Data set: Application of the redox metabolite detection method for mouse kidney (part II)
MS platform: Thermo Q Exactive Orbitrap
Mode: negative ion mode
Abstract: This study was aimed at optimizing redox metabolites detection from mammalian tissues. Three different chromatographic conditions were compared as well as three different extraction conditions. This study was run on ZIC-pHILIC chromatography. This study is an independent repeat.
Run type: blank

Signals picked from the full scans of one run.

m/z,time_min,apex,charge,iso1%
503.207,4.18,1.2e5,-,-
165.997,4.18,1.1e5,-,-
256.119,4.18,9.7e4,-,-
250.611,4.18,7.9e4,-,-
255.135,4.21,2.5e5,-,-
271.118,4.21,2.3e5,1,20
272.018,4.21,1.4e5,-,-
241.119,4.21,1.3e5,-,-
238.108,4.21,1.2e5,-,-
166.041,4.21,1.2e5,-,-
255.087,4.21,1.1e5,-,-
261.098,4.21,1.1e5,-,-
189.040,4.21,1.0e5,-,-
208.043,4.21,9.7e4,-,-
519.202,4.21,9.0e4,-,-
199.061,4.21,7.5e4,-,-
267.098,4.21,7.2e4,-,-
254.103,4.21,7.2e4,-,-
333.134,4.21,6.7e4,-,-
241.127,4.21,6.6e4,-,-
211.145,4.21,6.2e4,-,-
380.186,4.23,4.0e5,-,-
323.161,4.23,3.0e5,-,-
109.041,4.23,2.7e5,-,-
312.145,4.23,2.3e5,-,-
311.114,4.23,2.1e5,-,-
342.156,4.23,1.9e5,-,-
309.145,4.23,1.7e5,1,26
163.062,4.23,1.6e5,-,-
328.140,4.23,1.4e5,-,-
214.072,4.23,1.4e5,-,-
257.103,4.23,1.2e5,-,-
217.123,4.23,1.1e5,-,-
260.129,4.23,1.1e5,-,-
136.863,4.23,9.5e4,-,-
397.199,4.23,9.4e4,-,-
356.101,4.23,9.4e4,-,-
311.161,4.23,8.5e4,-,-
327.108,4.23,8.4e4,-,-
382.085,4.23,7.7e4,-,-
